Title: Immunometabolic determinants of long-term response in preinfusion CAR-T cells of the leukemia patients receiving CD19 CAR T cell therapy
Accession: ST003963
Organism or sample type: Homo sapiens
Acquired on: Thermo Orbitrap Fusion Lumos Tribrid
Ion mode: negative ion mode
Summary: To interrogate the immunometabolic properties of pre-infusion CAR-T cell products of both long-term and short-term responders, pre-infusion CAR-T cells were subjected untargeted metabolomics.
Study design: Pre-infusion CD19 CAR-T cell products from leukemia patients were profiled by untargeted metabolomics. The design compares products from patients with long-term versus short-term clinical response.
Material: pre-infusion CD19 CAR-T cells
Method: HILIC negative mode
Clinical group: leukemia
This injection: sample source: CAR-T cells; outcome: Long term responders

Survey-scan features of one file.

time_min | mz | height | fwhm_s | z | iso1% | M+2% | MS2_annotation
7.36 | 319.0943 | 3.0e6 | 16 | 1 | 10 | 1 |
7.36 | 322.0689 | 7.3e5 | 14 | 1 | 8 | 5 |
7.36 | 85.0043 | 6.6e5 | 37 | - | - | - |
7.36 | 497.1721 | 5.8e5 | 4 | 1 | 19 | 7 |
7.36 | 401.0975 | 4.9e5 | 15 | 1 | 14 | - |
7.38 | 112.9856 | 1.5e6 | 97 | - | - | - |
7.39 | 124.1219 | 4.3e5 | 22 | - | - | - |
7.42 | 146.9659 | 7.5e5 | 21 | - | - | - |
7.49 | 117.0193 | 1.4e6 | 4 | 1 | 5 | - |
7.65 | 133.0142 | 4.9e5 | 2 | - | - | - | C4H5O5-
7.65 | 254.9608 | 4.0e5 | 80 | - | - | - |
7.73 | 124.1219 | 3.2e5 | 4 | - | - | - |
7.78 | 119.0170 | 5.4e5 | 17 | - | - | - |
7.79 | 193.0653 | 3.6e5 | 4 | 1 | 6 | - |
7.83 | 89.0244 | 5.6e5 | 47 | - | - | - | C3H5O3-
7.87 | 118.0510 | 3.8e5 | 3 | - | - | - |
7.89 | 118.0510 | 3.9e5 | 6 | - | - | - |
7.91 | 245.0429 | 5.6e5 | 7 | 1 | 8 | - | C6H14O8P-
7.92 | 85.0043 | 5.5e5 | 4 | 1 | 3 | - |
7.93 | 75.0088 | 5.6e5 | 5 | - | - | - |
7.93 | 202.0643 | 5.3e5 | 20 | - | - | - |
7.94 | 377.0853 | 1.8e6 | 8 | 1 | 14 | 32 |
7.94 | 401.1298 | 1.1e6 | 8 | 1 | 16 | 4 |
7.94 | 404.1043 | 1.1e6 | 7 | 1 | 14 | 4 |
7.95 | 341.1086 | 6.6e6 | 8 | 1 | 13 | 2 |
7.95 | 287.9941 | 6.4e5 | 92 | 1 | 13 | - |
7.95 | 119.0170 | 5.9e5 | 9 | - | - | - |
7.96 | 423.1120 | 4.3e5 | 8 | 1 | 18 | - |
7.99 | 119.0170 | 6.3e5 | 5 | - | - | - |
7.99 | 85.0043 | 5.7e5 | 4 | 1 | 3 | - |
8.03 | 85.0043 | 5.5e5 | 2 | - | - | - |
8.04 | 202.0899 | 3.8e5 | 7 | - | - | - |
8.05 | 347.0749 | 5.1e5 | 29 | 1 | 12 | 30 |
8.11 | 85.0043 | 6.0e5 | 6 | - | - | - |
8.13 | 292.8913 | 1.5e6 | 63 | - | - | - |
8.13 | 256.9609 | 1.0e6 | 69 | - | - | - |
8.13 | 196.9947 | 8.3e5 | 77 | - | - | - | C5H9O4S2-
8.13 | 119.0170 | 5.8e5 | 6 | - | - | - |
8.15 | 232.9787 | 3.5e5 | 62 | - | - | - |
8.19 | 85.0043 | 5.5e5 | 3 | - | - | - |
8.20 | 242.0797 | 7.1e5 | 7 | - | - | - | C7H17NO6P-
8.20 | 316.1165 | 5.3e5 | 7 | - | - | - | C10H23NO8P-
8.21 | 145.0618 | 1.7e6 | 6 | 1 | 6 | - | C5H9N2O3-
8.21 | 85.0043 | 5.0e5 | 3 | - | - | - |
8.22 | 119.0170 | 5.7e5 | 5 | - | - | - |
8.28 | 286.9118 | 4.5e5 | 54 | - | - | - |
8.29 | 104.0353 | 7.8e5 | 6 | - | - | - | C3H6NO3-
8.30 | 202.0896 | 3.7e5 | 9 | - | - | - |
8.31 | 232.9245 | 3.9e6 | 68 | - | - | - |
8.31 | 310.9019 | 8.6e5 | 63 | - | - | - |
8.31 | 75.0089 | 6.3e5 | 4 | - | - | - |
8.31 | 119.0170 | 6.0e5 | 4 | - | - | - |
8.31 | 202.0642 | 5.4e5 | 4 | - | - | - |
8.31 | 334.9383 | 3.7e5 | 59 | - | - | - |
8.31 | 202.0612 | 3.3e5 | 3 | - | - | - |
8.32 | 314.9278 | 5.0e5 | 68 | - | - | - |
8.35 | 131.0461 | 4.1e5 | 2 | - | - | - |
8.36 | 117.0193 | 2.3e6 | 10 | 1 | 4 | - |
8.36 | 85.0044 | 5.1e5 | 5 | - | - | - |
8.37 | 179.0560 | 6.2e6 | 5 | 1 | 7 | 1 |
8.37 | 239.0770 | 4.1e6 | 5 | 1 | 8 | 2 | C8H15O8-
8.37 | 215.0325 | 1.5e6 | 5 | 1 | 7 | 32 |
8.37 | 131.0462 | 5.6e5 | 4 | 1 | 6 | - |
8.37 | 161.0455 | 4.1e5 | 5 | 1 | 6 | - |
8.41 | 214.0483 | 3.4e6 | 7 | 1 | 6 | 1 | C5H13NO6P-
8.46 | 119.0170 | 5.1e5 | 4 | - | - | - |
8.49 | 172.9578 | 3.8e6 | 69 | - | - | - |
8.49 | 154.9474 | 9.4e5 | 70 | - | - | - |
8.49 | 233.9241 | 5.4e5 | 67 | - | - | - |
8.49 | 370.8686 | 4.6e5 | 52 | - | - | - |
8.49 | 234.9214 | 4.2e5 | 67 | - | - | - |
8.49 | 173.9574 | 4.0e5 | 68 | - | - | - |
8.49 | 292.9457 | 3.9e5 | 63 | - | - | - |
8.51 | 208.9342 | 1.1e6 | 64 | - | - | - |
8.52 | 78.9590 | 5.0e5 | 5 | - | - | - |
8.54 | 346.0555 | 9.9e6 | 6 | 1 | 10 | 2 |
8.54 | 428.0587 | 5.5e5 | 6 | 1 | 14 | - |
8.56 | 155.0017 | 9.9e5 | 84 | 1 | 3 | - |
8.56 | 119.0170 | 5.7e5 | 14 | - | - | - |
8.58 | 78.9590 | 9.1e5 | 10 | - | - | - |
8.58 | 75.0087 | 8.2e5 | 27 | 1 | 3 | - |
8.58 | 133.0143 | 6.1e5 | 24 | - | - | - | C4H5O5-
8.58 | 94.9806 | 3.5e5 | 29 | - | - | - |
8.59 | 101.0244 | 5.8e5 | 7 | 1 | 5 | - | C4H5O3-
8.61 | 85.0043 | 4.6e5 | 10 | - | - | - |
8.64 | 323.0283 | 5.1e6 | 5 | 1 | 9 | 2 |
8.65 | 89.0244 | 6.1e5 | 49 | - | - | - | C3H5O3-
8.70 | 85.0043 | 4.3e5 | 5 | - | - | - |
8.71 | 210.9313 | 4.4e5 | 64 | - | - | - |
8.73 | 146.0459 | 6.4e6 | 3 | 1 | 5 | 1 |
8.73 | 128.0354 | 7.4e5 | 3 | 1 | 6 | - | C5H6NO3-
8.73 | 102.0561 | 5.1e5 | 3 | - | - | - | C4H8NO2-
8.74 | 347.0399 | 1.3e6 | 3 | 1 | 11 | - |
8.74 | 234.9137 | 7.9e5 | 2 | - | - | - |
8.74 | 252.9242 | 5.8e5 | 3 | - | - | - |
8.75 | 174.9470 | 2.5e6 | 3 | - | - | - |
8.75 | 111.0089 | 5.3e5 | 9 | - | - | - |
8.75 | 244.0228 | 3.8e5 | 3 | - | - | - |
8.76 | 254.9132 | 2.9e6 | 18 | - | - | - |
8.76 | 314.8804 | 5.7e5 | 8 | - | - | - |
8.77 | 216.9283 | 2.1e6 | 19 | - | - | - |
8.77 | 236.9027 | 1.4e6 | 18 | - | - | - |
8.77 | 202.0643 | 1.0e6 | 2 | - | - | - |
8.77 | 202.0897 | 9.7e5 | 3 | - | - | - |
8.77 | 202.0931 | 7.6e5 | 2 | - | - | - |
8.77 | 202.0572 | 7.0e5 | 3 | - | - | - |
8.77 | 75.0088 | 6.5e5 | 6 | - | - | - |
8.77 | 138.9707 | 5.9e5 | 3 | - | - | - |
8.77 | 202.0963 | 4.5e5 | 2 | - | - | - |
8.77 | 202.0613 | 3.6e5 | 3 | - | - | - |
8.78 | 201.9984 | 3.9e5 | 24 | - | - | - |
8.80 | 96.9697 | 3.6e7 | 11 | 1 | 0 | 1 |
8.80 | 194.9468 | 2.5e7 | 10 | 1 | 0 | 2 |
8.80 | 78.9591 | 2.1e7 | 7 | - | - | - |
8.80 | 176.9361 | 1.6e7 | 10 | 1 | 0 | 1 |
8.80 | 414.8463 | 3.6e6 | 7 | - | - | - |
8.80 | 314.9055 | 2.0e6 | 18 | - | - | - |
8.80 | 306.0767 | 1.3e6 | 6 | 1 | 10 | 4 |
8.80 | 278.9497 | 7.7e5 | 11 | - | - | - |
8.80 | 158.9255 | 6.9e5 | 10 | - | - | - |
8.80 | 229.0119 | 3.6e5 | 7 | 1 | 6 | - |
8.81 | 292.9235 | 4.8e6 | 8 | 1 | 1 | 2 |
8.81 | 512.8231 | 1.2e6 | 7 | 1 | 6 | - |
8.82 | 390.9007 | 3.8e5 | 8 | - | - | - |
8.82 | 334.8798 | 2.1e6 | 14 | - | - | - |
8.82 | 412.8827 | 9.6e5 | 14 | - | - | - |
8.82 | 316.8692 | 4.0e5 | 7 | 1 | 6 | - |
8.82 | 96.9728 | 3.6e5 | 12 | 1 | 5 | - |
8.82 | 119.0351 | 3.6e5 | 4 | - | - | - |
8.82 | 436.8283 | 3.5e5 | 11 | 1 | 6 | - |
8.84 | 133.0144 | 3.6e5 | 6 | - | - | - | C4H5O5-
8.85 | 198.9184 | 9.5e5 | 19 | - | - | - |
8.85 | 75.0088 | 6.7e5 | 2 | - | - | - |
8.88 | 78.9591 | 1.4e7 | 5 | - | - | - |
8.88 | 202.0898 | 1.2e6 | 2 | - | - | - |
8.88 | 202.0962 | 3.8e5 | 8 | - | - | - |
8.90 | 202.0644 | 1.2e6 | 5 | - | - | - |
8.91 | 202.0612 | 9.2e5 | 4 | - | - | - |
8.91 | 202.0897 | 7.8e5 | 2 | - | - | - |
8.91 | 119.0350 | 5.6e5 | 5 | - | - | - |
8.91 | 202.0995 | 3.5e5 | 2 | - | - | - |
8.94 | 202.0901 | 6.6e5 | 6 | - | - | - |
8.94 | 202.0931 | 6.0e5 | 8 | - | - | - |
8.94 | 202.0570 | 4.0e5 | 5 | - | - | - |
8.95 | 78.9591 | 9.1e6 | 5 | - | - | - |
8.95 | 322.0446 | 8.8e5 | 5 | 1 | 8 | - |
8.96 | 132.0303 | 6.4e5 | 7 | 1 | 5 | - | C4H7NO4 [M-H]-
8.97 | 114.0276 | 3.3e5 | 4 | - | - | - |
9.00 | 133.0143 | 4.0e5 | 15 | - | - | - | C4H5O5-
9.01 | 362.0507 | 2.6e6 | 4 | 1 | 8 | 2 |
9.01 | 336.8873 | 6.1e5 | 13 | - | - | - |
9.01 | 178.9728 | 5.2e5 | 53 | - | - | - |
9.01 | 234.9137 | 4.6e5 | 9 | - | - | - |
9.01 | 252.9243 | 3.3e5 | 8 | - | - | - |
9.02 | 78.9590 | 8.3e6 | 7 | - | - | - |
9.03 | 75.0088 | 7.9e5 | 6 | - | - | - |
9.03 | 259.0223 | 6.9e5 | 5 | 1 | 8 | - |
9.03 | 85.0044 | 3.6e5 | 12 | - | - | - |
9.04 | 114.0276 | 3.5e5 | 3 | - | - | - |
9.06 | 195.0450 | 1.2e7 | 57 | - | - | - |
9.06 | 191.0199 | 7.8e6 | 56 | - | - | - | Citric acid, C6H8O7 [M-H]-
9.07 | 455.0808 | 3.8e6 | 5 | 1 | 13 | 4 |
9.07 | 479.0266 | 3.9e5 | 5 | 1 | 18 | - |
9.07 | 202.0612 | 3.8e5 | 9 | - | - | - |
9.08 | 357.1038 | 3.8e7 | 5 | 1 | 13 | 3 |
9.08 | 477.0628 | 1.1e6 | 5 | 1 | 13 | 4 |
9.08 | 715.2162 | 3.9e5 | 4 | 1 | 30 | 8 |
9.08 | 379.0858 | 3.2e5 | 5 | 1 | 18 | - |
9.10 | 558.0646 | 9.1e5 | 4 | 1 | 20 | 4 | C15H22N5O14P2-
9.10 | 202.0901 | 7.0e5 | 7 | - | - | - |
9.10 | 513.0863 | 5.0e5 | 3 | 1 | 17 | 6 |
9.11 | 154.9752 | 1.6e6 | 5 | 1 | 2 | - |
9.11 | 111.0088 | 6.3e5 | 49 | - | - | - | C5H3O3-
9.11 | 192.0234 | 5.7e5 | 54 | - | - | - |
9.11 | 202.0573 | 4.0e5 | 6 | - | - | - |
9.12 | 117.0194 | 1.8e6 | 3 | - | - | - |
9.12 | 196.0485 | 8.1e5 | 57 | - | - | - |
9.13 | 96.9696 | 7.2e6 | 2 | 1 | 0 | 1 |
9.13 | 114.0276 | 3.7e5 | 8 | - | - | - |
9.14 | 194.0388 | 3.3e5 | 57 | - | - | - |
9.16 | 606.0748 | 2.8e6 | 4 | 1 | 19 | 5 |
9.16 | 96.9602 | 8.9e5 | 4 | - | - | - |
9.16 | 140.0119 | 7.3e5 | 16 | - | - | - |
9.16 | 333.0593 | 6.9e5 | 4 | 1 | 10 | - | C9H18O11P-
9.20 | 445.0533 | 7.0e5 | 4 | 1 | 14 | 4 | Cdp-ethanolamine, C11H20N4O11P2 [M-H]-
9.22 | 85.0044 | 3.6e5 | 10 | - | - | - | C2HN2O2-
9.26 | 78.9591 | 4.6e6 | 4 | - | - | - |
9.30 | 78.9591 | 4.2e6 | 5 | - | - | - |
9.31 | 565.0479 | 9.5e5 | 4 | 1 | 17 | 5 |
9.33 | 96.9603 | 1.0e7 | 3 | 1 | 0 | 5 |
9.33 | 194.9279 | 7.3e5 | 3 | - | - | - |
9.33 | 194.9373 | 4.2e5 | 5 | - | - | - |
9.34 | 78.9592 | 2.9e6 | 5 | - | - | - |
9.37 | 96.9603 | 8.2e6 | 4 | - | - | - |
9.37 | 117.0196 | 8.1e5 | 4 | - | - | - |
9.40 | 155.0018 | 5.1e5 | 65 | - | - | - |
9.41 | 96.9696 | 5.0e6 | 16 | - | - | - |
9.42 | 78.9592 | 3.1e6 | 3 | - | - | - |
9.51 | 78.9591 | 3.0e6 | 6 | - | - | - |
9.63 | 78.9591 | 2.4e6 | 4 | - | - | - |
